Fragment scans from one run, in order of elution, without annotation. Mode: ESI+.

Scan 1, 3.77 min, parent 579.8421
1. 572.3511  23%
2. 571.8401  28%
3. 571.3283  100%
4. 568.8571  37%
5. 340.0709  21%
6. 313.0676  22%
7. 295.1843  22%
8. 232.1255  19%
9. 177.1105  51%
10. 173.0098  28%
11. 133.0808  60%
12. 131.0693  20%
13. 98.0982  20%
14. 89.0583  76%

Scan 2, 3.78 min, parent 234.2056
1. 234.2035  100%
2. 216.1863  2%
3. 192.9426  2%
4. 191.8231  2%
5. 187.1935  2%
6. 187.1259  3%
7. 186.1831  31%
8. 168.9514  2%
9. 138.0077  4%
10. 133.0861  3%
11. 122.0855  2%
12. 118.0827  8%
13. 88.0697  4%
14. 86.0577  3%

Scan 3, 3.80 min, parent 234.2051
1. 234.2077  100%
2. 187.1857  6%
3. 186.1871  24%
4. 177.0499  3%
5. 174.0685  6%
6. 122.0767  12%
7. 115.0354  4%
8. 105.0053  5%
9. 93.0689  4%

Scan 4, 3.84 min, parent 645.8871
1. 645.8837  100%
2. 644.0034  55%
3. 643.4141  23%
4. 642.3235  12%
5. 637.8746  13%
6. 637.3622  11%
7. 635.4020  16%
8. 634.8849  36%
9. 371.2173  10%
10. 221.1374  14%
11. 177.1111  22%
12. 157.0831  11%
13. 133.0886  28%
14. 89.0592  49%

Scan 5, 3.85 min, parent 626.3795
1. 624.0369  30%
2. 623.8852  5%
3. 623.0311  100%
4. 622.0313  11%
5. 559.0220  3%
6. 541.0089  5%
7. 479.0033  5%
8. 477.9981  3%
9. 476.9979  4%
10. 289.9396  7%
11. 243.1472  4%
12. 177.1101  5%
13. 133.0838  15%
14. 89.0563  7%

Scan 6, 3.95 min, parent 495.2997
1. 495.2977  26%
2. 416.3535  7%
3. 415.3431  21%
4. 414.3337  93%
5. 397.3334  12%
6. 396.3255  100%
7. 253.1781  5%
8. 243.1186  6%
9. 232.1316  6%
10. 221.1321  6%
11. 210.1163  9%
12. 166.0895  7%
13. 133.0853  24%
14. 89.0582  24%

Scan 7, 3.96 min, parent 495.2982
1. 495.2926  28%
2. 414.3376  100%
3. 398.3377  31%
4. 397.3387  13%
5. 397.3047  17%
6. 396.3258  55%
7. 348.1639  12%
8. 307.8315  15%
9. 250.8041  12%
10. 221.1348  19%
11. 206.7747  12%
12. 177.1068  13%
13. 156.1060  12%
14. 89.0580  41%

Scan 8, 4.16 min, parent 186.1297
1. 186.1318  25%
2. 181.1218  11%
3. 175.0791  6%
4. 163.1130  100%
5. 162.0026  4%
6. 145.1043  20%
7. 136.9298  5%
8. 134.0121  6%
9. 121.0673  5%
10. 107.0554  4%
11. 99.0620  8%
12. 89.0432  6%
13. 76.0262  4%
14. 75.0262  4%

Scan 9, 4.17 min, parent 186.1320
1. 181.9451  5%
2. 181.1256  18%
3. 174.9724  5%
4. 163.9458  4%
5. 163.1128  100%
6. 154.0364  5%
7. 145.1027  35%
8. 145.0786  4%
9. 127.0915  24%
10. 121.0641  5%
11. 117.0706  4%
12. 99.0611  5%
13. 93.0361  5%
14. 75.0259  4%

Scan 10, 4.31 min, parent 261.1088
1. 261.1109  100%
2. 243.0420  9%
3. 237.9387  8%
4. 225.0890  8%
5. 214.2096  22%
6. 196.9827  7%
7. 174.2088  7%
8. 161.1171  8%
9. 141.0626  7%
10. 127.0328  9%
11. 119.0817  8%
12. 113.0582  7%
13. 101.0020  8%
14. 86.0950  7%

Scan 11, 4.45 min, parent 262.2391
1. 262.2352  100%
2. 223.9533  10%
3. 221.1136  7%
4. 214.2152  18%
5. 214.1661  9%
6. 211.0757  12%
7. 210.8970  6%
8. 204.9888  12%
9. 200.2090  9%
10. 200.1705  10%
11. 190.9537  6%
12. 139.1065  6%
13. 97.0646  9%
14. 84.0439  8%

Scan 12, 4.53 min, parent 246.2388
1. 246.2420  100%
2. 229.2399  6%
3. 227.2159  7%
4. 226.2145  5%
5. 221.0699  8%
6. 210.1593  5%
7. 184.1434  5%
8. 169.1200  6%
9. 168.0963  9%
10. 167.1395  7%
11. 162.9604  5%
12. 136.0540  11%
13. 124.0870  17%
14. 95.0809  7%

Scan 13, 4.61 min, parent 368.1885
1. 368.1921  100%
2. 322.1852  9%
3. 315.0441  9%
4. 309.1452  9%
5. 308.1656  14%
6. 277.1367  9%
7. 247.1340  9%
8. 168.0373  10%
9. 164.1057  12%
10. 134.0042  10%
11. 132.0080  11%
12. 107.0849  8%
13. 102.0522  10%
14. 81.0675  9%

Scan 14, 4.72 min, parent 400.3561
1. 400.3615  100%
2. 398.3381  17%
3. 376.9999  10%
4. 357.2505  9%
5. 357.1013  6%
6. 336.2952  7%
7. 316.9712  6%
8. 291.9395  9%
9. 281.3477  11%
10. 263.0872  7%
11. 247.9270  7%
12. 219.1378  6%
13. 216.9741  6%
14. 141.0916  6%

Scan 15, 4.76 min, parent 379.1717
1. 379.1736  100%
2. 377.2294  12%
3. 345.6560  8%
4. 319.1468  40%
5. 301.1651  24%
6. 243.1317  8%
7. 237.1448  26%
8. 228.9163  10%
9. 183.1720  10%
10. 177.1261  20%
11. 155.0077  8%
12. 122.1007  12%
13. 121.1035  28%
14. 105.0387  8%

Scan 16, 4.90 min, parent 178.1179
1. 178.1218  100%
2. 173.0392  7%
3. 159.0037  5%
4. 158.9517  6%
5. 154.9462  7%
6. 153.9705  6%
7. 151.0337  8%
8. 149.0110  9%
9. 141.0011  6%
10. 119.0488  14%
11. 97.9891  7%
12. 91.0524  5%

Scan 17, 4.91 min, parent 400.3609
1. 398.3470  100%
2. 398.2391  30%
3. 397.7490  20%
4. 366.9563  30%
5. 357.0793  20%
6. 353.2118  32%
7. 302.1444  22%
8. 289.1013  22%
9. 288.9344  28%
10. 255.1156  19%
11. 212.9412  39%
12. 182.0917  27%
13. 157.1874  42%
14. 152.0766  29%

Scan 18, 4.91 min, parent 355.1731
1. 355.1699  100%
2. 337.2449  25%
3. 337.0090  27%
4. 328.1038  40%
5. 327.1092  23%
6. 305.1016  43%
7. 297.9560  22%
8. 295.1479  22%
9. 295.1175  20%
10. 290.1798  24%
11. 289.0335  27%
12. 199.0570  26%
13. 185.1329  22%
14. 175.0581  33%

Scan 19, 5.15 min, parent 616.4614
1. 616.4701  62%
2. 558.0310  32%
3. 540.0043  100%
4. 455.9925  30%
5. 413.9811  39%
6. 393.9714  42%
7. 274.9381  45%
8. 254.9239  34%
9. 247.9343  66%
10. 246.9205  36%
11. 245.9367  98%
12. 228.9083  35%
13. 225.9313  57%
14. 212.9157  36%

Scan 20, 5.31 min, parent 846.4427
1. 438.1955  8%
2. 437.1925  60%
3. 433.2389  11%
4. 432.2370  37%
5. 416.2141  27%
6. 415.2105  100%
7. 282.1411  4%
8. 281.1375  16%
9. 147.0649  4%
10. 136.0826  3%
11. 135.0798  24%
12. 129.0544  4%
13. 120.0879  6%
14. 119.0844  76%

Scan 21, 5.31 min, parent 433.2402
1. 417.2104  3%
2. 416.2140  15%
3. 415.2116  38%
4. 282.1401  4%
5. 281.1387  14%
6. 153.0346  2%
7. 147.0640  3%
8. 136.0812  4%
9. 135.0789  39%
10. 133.0632  3%
11. 129.0536  4%
12. 120.0877  9%
13. 119.0841  100%
14. 107.0850  6%

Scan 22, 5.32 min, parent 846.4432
1. 438.1984  3%
2. 437.1939  43%
3. 433.2403  9%
4. 432.2372  35%
5. 417.2161  4%
6. 416.2140  23%
7. 415.2112  100%
8. 282.1407  2%
9. 281.1388  12%
10. 147.0642  2%
11. 135.0795  17%
12. 129.0540  2%
13. 120.0882  5%
14. 119.0846  40%

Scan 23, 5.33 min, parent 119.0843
1. 119.0846  100%
2. 115.0542  5%
3. 96.9833  9%

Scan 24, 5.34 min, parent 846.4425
1. 438.1930  3%
2. 437.1941  47%
3. 433.2411  13%
4. 432.2381  37%
5. 417.2171  5%
6. 416.2140  28%
7. 415.2106  100%
8. 281.1388  12%
9. 147.0637  3%
10. 136.0807  2%
11. 135.0789  19%
12. 120.0868  4%
13. 119.0845  46%

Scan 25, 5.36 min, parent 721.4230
1. 719.2949  9%
2. 618.2612  7%
3. 439.2047  17%
4. 438.1932  16%
5. 437.1951  100%
6. 425.5143  7%
7. 423.2017  7%
8. 405.1660  8%
9. 370.2072  11%
10. 369.1411  14%
11. 311.0652  8%
12. 302.1578  7%
13. 245.1118  7%
14. 243.2178  10%

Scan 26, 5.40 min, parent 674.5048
1. 674.5101  100%
2. 672.5065  24%
3. 657.4953  30%
4. 608.7652  33%
5. 494.2809  22%
6. 360.1489  21%
7. 359.1388  32%
8. 358.1460  22%
9. 357.1356  35%
10. 291.2149  41%
11. 239.1370  22%
12. 233.1804  23%
13. 233.1473  24%
14. 117.0922  24%

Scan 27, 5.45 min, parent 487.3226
1. 487.3242  100%
2. 444.1562  16%
3. 438.1864  14%
4. 427.2569  16%
5. 426.1374  19%
6. 413.2537  13%
7. 357.1436  14%
8. 315.2787  12%
9. 293.2099  14%
10. 245.1533  15%
11. 215.1833  15%
12. 211.0129  12%
13. 145.0995  16%
14. 83.0875  13%

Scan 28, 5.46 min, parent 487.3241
1. 487.3240  100%
2. 485.2539  9%
3. 442.1916  9%
4. 419.1691  13%
5. 413.2581  13%
6. 405.1573  9%
7. 369.1519  14%
8. 367.1006  11%
9. 306.2209  11%
10. 289.1843  11%
11. 280.1081  9%
12. 175.1478  15%
13. 133.0845  9%
14. 129.0461  14%

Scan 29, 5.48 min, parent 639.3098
1. 639.3044  100%
2. 636.3193  17%
3. 579.2709  30%
4. 559.2923  16%
5. 520.2637  13%
6. 519.2531  33%
7. 459.2295  29%
8. 399.2204  18%
9. 295.1930  12%
10. 259.1677  17%
11. 176.1213  11%
12. 159.1111  14%
13. 150.0984  11%
14. 147.1282  12%

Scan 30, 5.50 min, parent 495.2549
1. 495.2593  100%
2. 493.2498  26%
3. 437.2061  14%
4. 435.2305  15%
5. 387.1562  16%
6. 377.2290  15%
7. 375.2149  11%
8. 369.1407  13%
9. 316.1940  14%
10. 315.1850  11%
11. 257.1550  11%
12. 251.2032  12%
13. 193.0439  12%
14. 175.1483  19%

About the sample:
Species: Homo sapiens
Acquired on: maXis impact HD
Preparation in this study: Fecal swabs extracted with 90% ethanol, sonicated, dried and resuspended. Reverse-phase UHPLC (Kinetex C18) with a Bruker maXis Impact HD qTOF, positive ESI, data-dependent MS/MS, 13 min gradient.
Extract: 90% ethanol-water
Material: stool (fecal swab)
Method: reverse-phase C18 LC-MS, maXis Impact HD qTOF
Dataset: American Gut Phase 1 - Metabolomics
Tags: human, stool, fecal, metabolome
